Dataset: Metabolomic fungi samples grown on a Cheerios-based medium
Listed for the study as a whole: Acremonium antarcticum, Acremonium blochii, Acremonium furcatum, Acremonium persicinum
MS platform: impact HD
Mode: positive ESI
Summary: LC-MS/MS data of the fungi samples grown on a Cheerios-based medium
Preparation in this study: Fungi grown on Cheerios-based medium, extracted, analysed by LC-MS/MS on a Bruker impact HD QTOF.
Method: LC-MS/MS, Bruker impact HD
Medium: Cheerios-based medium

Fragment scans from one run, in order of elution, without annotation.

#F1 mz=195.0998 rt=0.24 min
above 50% of base peak: 126.1147
15-50%: 111.0924 125.1063
below 15%: 127.1187 174.9843 119.0750 102.9445 164.9818

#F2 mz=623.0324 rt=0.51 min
above 50% of base peak: 623.0318 540.0069
15-50%: 477.9867 558.0150 475.9924 455.9887 541.0046
below 15%: 393.9680 413.9855 415.9722 351.9561 331.9526 457.9848 411.9848 311.9447 478.9828 291.9402 353.9532 290.9238 354.9454 456.9850

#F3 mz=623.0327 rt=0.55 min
above 50% of base peak: 623.0312 540.0053
15-50%: 477.9855 558.0176 475.9905 393.9718
below 15%: 413.9800 455.9876 541.0103 415.9739 351.9591 125.9920 331.9543 478.9773 395.9687 329.9604 457.9773 353.9569

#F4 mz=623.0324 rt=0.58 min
above 50% of base peak: 623.0309 540.0072
15-50%: 477.9881 558.0150 475.9970
below 15%: 541.0095 415.9678 393.9698 413.9762 455.9880 331.9509 289.9424 290.9270 269.9350 457.9822 186.9606 351.9561

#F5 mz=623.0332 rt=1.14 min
above 50% of base peak: 540.0064 623.0314
15-50%: 558.0194 477.9882 475.9960 415.9696
below 15%: 455.9891 393.9738 541.0098 413.9760 331.9553 478.9951 204.9738 349.9630 373.9663 351.9609 248.9816 289.9436 395.9705 353.9637 457.9873 494.0118

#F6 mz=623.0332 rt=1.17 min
above 50% of base peak: 623.0327 540.0063
15-50%: 477.9873 558.0168 455.9846 413.9770 393.9669
below 15%: 475.9876 331.9568 415.9736 541.0067 457.9765 411.9819 559.0245 351.9604 289.9371 353.9588

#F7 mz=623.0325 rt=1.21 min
above 50% of base peak: 540.0073 623.0297
15-50%: 477.9897 558.0159 475.9946 393.9712 415.9722
below 15%: 541.0074 331.9548 455.9899 413.9724 373.9691 351.9586 289.9434 478.9838 333.9441 476.9983 311.9472 274.9313 395.9679 559.0253

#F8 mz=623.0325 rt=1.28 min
above 50% of base peak: 623.0322 540.0064
15-50%: 558.0203 477.9912 475.9930
below 15%: 415.9722 393.9703 455.9884 331.9557 413.9780 541.0137 269.9415 457.9848 353.9590 351.9623 245.9338 373.9659 349.9691 395.9672 411.9843

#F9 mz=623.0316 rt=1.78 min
above 50% of base peak: 623.0333 540.0071
15-50%: 558.0175 477.9862 393.9704 475.9944
below 15%: 541.0095 413.9770 455.9866 331.9565 329.9603 415.9716 291.9393 357.0409 353.9589 289.9405 351.9627 395.9701 414.9707 274.9329 290.9273 333.9540

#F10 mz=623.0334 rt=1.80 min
above 50% of base peak: 623.0340 540.0062
15-50%: 477.9897 393.9720 558.0154 413.9818 475.9906
below 15%: 455.9890 415.9768 331.9523 541.0021 351.9598 457.9789 287.9482 289.9456 290.9273 478.9936 329.9595 269.9375 494.0064 227.9903

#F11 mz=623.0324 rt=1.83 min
above 50% of base peak: 623.0314 540.0054
15-50%: 477.9886 558.0183 455.9864
below 15%: 475.9910 331.9559 393.9681 351.9602 541.0097 413.9783 415.9757 478.9900 457.9870 291.9418 373.9686 309.9547 125.9906 245.9435 289.9403 287.9463 559.0234 243.9392 329.9587

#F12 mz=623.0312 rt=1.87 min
above 50% of base peak: 623.0307 540.0063
15-50%: 477.9893 558.0142 475.9938 455.9889
below 15%: 393.9716 415.9727 413.9763 541.0126 357.0410 395.9702 559.0274 269.9375 289.9448 331.9612 329.9574 457.9839 353.9551 477.9454

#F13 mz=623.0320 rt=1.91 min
above 50% of base peak: 623.0316 540.0049
15-50%: 477.9891 558.0179 475.9952 393.9748
below 15%: 415.9728 413.9798 455.9893 541.0141 289.9419 457.9829 391.9742 351.9565 478.9866 352.9454 456.9895 357.0304 329.9633

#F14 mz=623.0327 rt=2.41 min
above 50% of base peak: 623.0334 540.0060
15-50%: 477.9888 558.0161 393.9709
below 15%: 455.9864 457.9876 413.9811 475.9920 353.9577 541.0054 331.9496 415.9732 289.9435 351.9544 478.9917 291.9407 290.9289 414.9837 329.9612 391.9727 559.0200

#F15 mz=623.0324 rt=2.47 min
above 50% of base peak: 623.0329 540.0063
15-50%: 558.0160 477.9864 393.9697
below 15%: 475.9971 455.9889 415.9751 541.0102 289.9485 331.9557 413.9711 269.9373 351.9576 288.9321 411.9778 291.9384 267.9369 478.9903

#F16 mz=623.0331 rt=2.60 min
above 50% of base peak: 623.0312 540.0054
15-50%: 477.9883 558.0145 475.9935 393.9706 455.9882
below 15%: 415.9730 413.9779 541.0059 331.9527 289.9477 478.9882 559.0141 457.9836 542.0104 352.9489 395.9645 269.9398 351.9552 246.9289 291.9374 292.9257 349.9711 332.9554 125.9883 245.9350 391.9774

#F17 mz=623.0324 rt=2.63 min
above 50% of base peak: 623.0325 540.0066
15-50%: 477.9898 558.0182 455.9897
below 15%: 393.9665 413.9774 415.9757 475.9942 541.0106 351.9595 353.9585 457.9844 331.9521 478.9873 289.9475 295.1183 373.9639 411.9826 559.0297 329.9524 349.9592 270.0041 291.9318 287.9414

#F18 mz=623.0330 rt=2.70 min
above 50% of base peak: 623.0311 540.0056
15-50%: 477.9897 558.0154 393.9733 475.9954
below 15%: 415.9717 541.0070 455.9834 331.9557 457.9833 413.9751 295.1160 311.9434 494.0060 246.9249 289.9427 290.9229 559.0223 337.1046 291.9346

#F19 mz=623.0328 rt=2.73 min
above 50% of base peak: 623.0312 540.0070
15-50%: 477.9879 558.0169 475.9954 393.9705
below 15%: 415.9730 455.9860 351.9608 413.9771 541.0060 602.0180 289.9433 457.9910 353.9591 331.9515 559.0162 373.9623 478.9869 291.9391 269.9344 279.1227 287.9498 411.9783

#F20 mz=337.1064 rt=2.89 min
above 50% of base peak: 136.0621
15-50%: 148.0611 204.1240
below 15%: 137.0615 123.0415 123.0811 335.1551 91.0522 205.1285 209.0769 145.0255 149.0719

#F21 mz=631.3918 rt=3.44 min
above 50% of base peak: 631.3911
below 15%: 303.1441 213.1607 614.3689 402.2089 261.1592 390.1996 211.1546 515.2963 199.1458 629.3769 487.3071 278.1478 136.0752 565.3811 123.0442 330.1635 185.1660 283.1184 532.3224 451.3055 320.1750 490.3002 235.1382 338.2186 603.4040 152.0617 209.0768

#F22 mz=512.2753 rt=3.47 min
above 50% of base peak: 435.2289 495.2500 512.2737
15-50%: 436.2308 496.2514
below 15%: 452.2543 477.2368 158.0814 206.1187 268.1334 437.2350 192.1384 140.0705

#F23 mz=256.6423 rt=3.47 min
above 50% of base peak: 190.0862
15-50%: 254.0822 255.0871 199.0922 132.0451 137.0970 123.0820
below 15%: 139.0737 180.0840 208.0759 229.1056 208.0986 218.1190 220.0957 174.1285 167.0830 191.0770 209.0762 181.0863 161.0971 97.0659 159.1145 237.0751 204.1387 146.9379 183.0688 109.0994 133.0449

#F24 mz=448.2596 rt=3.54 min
above 50% of base peak: 448.2592
below 15%: 120.0811 188.0674 282.1517 165.0924 251.1213 163.0746 159.0923 231.0634 112.0894 181.0812 95.0892 309.1487 123.0387 123.0807 179.0693 127.1141 150.0980 243.1332 210.1022 175.0764 137.0581 190.1704 203.1226 101.0600 223.0923 175.0521 375.2751

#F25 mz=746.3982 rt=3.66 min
above 50% of base peak: 746.3975
15-50%: 560.3248
below 15%: 344.1967 295.1769 645.4002 199.1192 329.1607 197.0771 341.1571 123.0407 223.0923 209.0786 423.1909 667.3851 371.1702 120.0810 387.2034 473.2290 312.1988 369.1815 357.1545 296.1811 561.3201 169.0859 431.2785 459.2695 415.2038 221.1176

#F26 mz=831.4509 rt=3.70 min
above 50% of base peak: 831.4487
15-50%: 209.0811
below 15%: 645.3891 380.2281 459.2080 123.0396 455.2274 615.4059 298.1840 667.3875 627.3603 413.1800 469.2056 415.1875 473.2213 471.2132 387.2007 397.2529 323.1466 367.1777 325.1213 112.0888 829.4183 120.0808 267.1424 461.2434 403.1819 137.0544

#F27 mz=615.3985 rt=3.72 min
above 50% of base peak: 615.3979
below 15%: 213.1606 386.2207 185.1652 287.1521 181.0823 499.3081 223.0929 598.3862 587.4044 309.1718 341.1562 164.0798 209.0791 237.1091 123.0425 112.0882 295.1529 516.3313 570.3809 137.0567 177.0905 337.1125 97.0643 113.0599 193.0806 255.1204 313.1598

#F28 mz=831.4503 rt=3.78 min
above 50% of base peak: 831.4530
below 15%: 645.3740 394.2472 142.0862 530.3469 137.0586 366.2482 558.3386 471.2188 413.1881 415.2001 627.3616 646.3668 397.1808 427.2232 442.2100 487.2137 281.1637 181.0835 455.2189 469.2487 305.1340 298.1920 381.1879 123.0392 120.0790 443.1956 387.1989

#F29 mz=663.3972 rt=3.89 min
above 50% of base peak: 663.3977
below 15%: 287.1483 261.1594 233.1649 247.1437 386.2268 635.3947 262.1575 636.4058 120.0822 211.1556 360.2225 197.0780 112.0887 547.3069 219.1496 195.1005 387.2148 564.3299 283.1158 400.2329 646.3651 401.2408 647.3649 86.0976 123.0409 618.3674 329.1623

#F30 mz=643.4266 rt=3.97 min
above 50% of base peak: 643.4296 159.0919
15-50%: 400.2367
below 15%: 227.1754 272.1766 287.1524 213.1607 199.1814 185.1654 513.3201 399.2405 160.0937 123.0417 130.0668 530.3443 300.1711 615.4384 86.0963 195.0996 262.1554 401.2484 112.0880 261.1595 197.0772 233.1674 255.1471 225.1685 531.3499

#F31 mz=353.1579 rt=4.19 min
above 50% of base peak: 327.0874
15-50%: 342.1118 301.0716
below 15%: 353.1571 313.0698 286.0482 315.0867 299.0561 325.1075 123.0806

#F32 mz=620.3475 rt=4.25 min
above 50% of base peak: 540.0056 556.3510
15-50%: 477.9919 247.1115 558.0193 475.9944 557.3521 393.9714 261.1576 360.1947 219.1174 261.1256 408.1971 180.1030 197.0801 455.9875 181.0860 120.0819 528.3543 374.2407 233.1667
below 15%: 331.9550 620.3467 413.9742 296.1950 185.1663 351.9593 409.1949

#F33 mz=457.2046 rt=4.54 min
above 50% of base peak: 454.3521
15-50%: 455.3540
below 15%: 137.0574 123.0419 356.2397 121.0609 193.0843 255.1211 119.0842 164.0808 97.0648 355.2419 179.0669 227.1543 123.0795 212.1288 195.1010 165.0495 111.0837 209.0790 188.1272 197.0785

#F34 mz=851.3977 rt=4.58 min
above 50% of base peak: 437.1949
15-50%: 438.1978 624.3731
below 15%: 209.0783 123.0408 439.2304 237.1072 625.3683 327.1927 335.2573 97.0640 101.0592 268.1243 136.0827 309.1736 197.0792 251.1279 295.1518 157.0836 415.1786 282.2772 255.1150 269.1402 849.4160 537.2673 121.0625 457.2385 253.1065

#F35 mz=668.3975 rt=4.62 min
above 50% of base peak: 668.3987
15-50%: 555.3129 442.2312
below 15%: 556.3106 181.0860 97.0648 137.0562 443.2312 509.3041 295.1572 195.1001 237.1126 157.0869 223.0934 151.0757 123.0408 330.1812 396.2367 381.1585 369.1914 211.0978 123.0834 277.1472 189.1285 183.0620 349.1530 209.0820 581.3405

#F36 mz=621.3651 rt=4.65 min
above 50% of base peak: 619.3574
below 15%: 540.0057 621.3632 558.0112 277.1525 489.3067 390.2330 596.3735 123.0406 415.9715 477.9925 602.3925

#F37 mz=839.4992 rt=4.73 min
above 50% of base peak: 839.5010 580.3479
15-50%: 581.3499
below 15%: 582.3499

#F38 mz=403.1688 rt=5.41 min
above 50% of base peak: 199.0158
15-50%: 201.0155 196.9998
below 15%: 150.0549 239.0405 311.2943 200.0193 360.1302 137.0573 183.0623 163.1107 123.0413 123.0817 106.0642 253.0551 153.0921 197.0804 137.0947 151.0674 225.0315 97.0675 207.1200

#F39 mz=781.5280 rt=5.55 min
above 50% of base peak: 781.5281
below 15%: 123.0416 137.0583 184.0732 123.0797 181.0848 195.0961 237.1072 251.1328 193.0843 483.2618 183.0626 291.1579 193.1208 309.1730 311.1432 97.0667 265.1056 321.1296 779.4062 238.1107 367.1794 235.0973 453.2065 369.1936 381.1966 351.1466 523.2881

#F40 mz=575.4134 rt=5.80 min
above 50% of base peak: 575.4118
below 15%: 123.0408 197.0783 195.1000 329.1563 123.0827 181.0833 573.2926 179.0693 267.1215 183.0638 223.0955 137.0553 211.0955 237.1082 313.1619 295.1544 351.1770 139.0746 151.0765 573.4070 209.0808 363.2184 269.1382 253.1414 573.2578 307.1458 185.1338

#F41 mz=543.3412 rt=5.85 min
above 50% of base peak: 407.2415 543.3428
15-50%: 408.2443
below 15%: 487.2762 123.0421 409.2521 209.0798 181.0853 279.1578 197.0792 237.1084 281.1441 195.1003

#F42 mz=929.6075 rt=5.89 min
above 50% of base peak: 476.2989
15-50%: 477.3023 474.2835
below 15%: 475.2862 478.3050

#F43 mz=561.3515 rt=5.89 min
above 50% of base peak: 561.3522
below 15%: 559.3831 476.3058 137.0576 123.0824 505.2901 389.2333 506.2909 195.0980 109.0658 474.2978 121.1002 313.1612 179.1029 123.0396 221.1173 291.1644 181.0836 209.1248 235.1335 295.1532 255.1236 193.0854 349.1947 109.1034 559.3209 125.0582 293.1361

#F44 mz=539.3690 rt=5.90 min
above 50% of base peak: 407.2423
15-50%: 321.1804
below 15%: 395.2565 123.0408 209.0791 317.1509 295.1508 181.0836 265.1127 245.1656 251.1267 123.0823 195.0987 351.1811 293.1752 239.1219 322.1890 193.0848 139.0731 409.2227 279.1547 408.2454 253.1508 267.1212 293.1401 277.1478 339.1905

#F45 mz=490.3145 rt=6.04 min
above 50% of base peak: 490.3142
15-50%: 488.2974 487.3614
below 15%: 488.3625 209.0795 107.0861 433.2576 241.0878 123.0438 137.0570 255.1209 97.0649 434.2578 123.0804 432.2397 293.1427 435.2556 293.1716 165.0885 405.2332 139.0760 197.0759 111.0808 199.0792 111.0437 213.0946 487.2926 235.0943

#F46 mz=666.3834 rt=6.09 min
above 50% of base peak: 407.2413
15-50%: 295.1538 408.2443 309.1702 151.0730
below 15%: 423.2379 280.1642 266.1479 123.0428 193.0839 296.1564 181.0846 152.0808 138.0657 409.2436 209.0802 197.0766 567.3119 195.0981 237.1080 323.1512 424.2395 279.1607 165.0914 310.1692 307.1530 211.0918 467.2682

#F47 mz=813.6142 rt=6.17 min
above 50% of base peak: 813.6148
below 15%: 123.0419 551.3249 209.0787 237.1098 253.1069 443.2289 138.0669 197.0770 195.1018 295.1539 251.1263 311.1455 439.2350 441.2038 277.1422 397.1823 255.1258 181.0882 223.0927 329.1606 367.1743 309.1612 323.1482 239.0889 337.1642 365.1909 283.1126

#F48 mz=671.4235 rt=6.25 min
above 50% of base peak: 671.4246
15-50%: 360.2158 407.2409
below 15%: 361.2174 408.2428 615.3625 123.0410 255.1223 669.4030 137.0572 223.0941 279.1558 181.0830 151.0717 616.3637 209.0792 253.1059 195.1011 197.0802 669.4636 266.1454 535.3196 383.1707 237.1116 267.1203 450.2646 409.2453 375.1960

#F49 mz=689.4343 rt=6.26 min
above 50% of base peak: 689.4341
15-50%: 181.0844 123.0413 687.3936 329.1597 255.1210 137.0569 197.0784
below 15%: 209.0790 387.1977 341.1561 253.1069 295.1503 193.0823 235.1291 237.1070 179.1062 239.0879 381.1835 269.1376 385.1828 221.1159 351.1743 123.0801 139.0760 279.1194 309.1286 297.1324

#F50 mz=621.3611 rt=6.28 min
above 50% of base peak: 621.3610
below 15%: 521.3084 519.2940 565.2989 522.3118 540.0024 520.2962 566.3021 619.3666 477.9897 619.4414 618.3597 123.0419 209.0781 475.9864 523.3124 255.1208 181.0822

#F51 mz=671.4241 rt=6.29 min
above 50% of base peak: 671.4238 360.2154 407.2415
15-50%: 408.2436 361.2181
below 15%: 123.0426 181.0824 237.1113 604.3886 295.1521 193.0853 279.1589 450.2682 151.0714 375.1917 209.0805 615.3619 443.2051
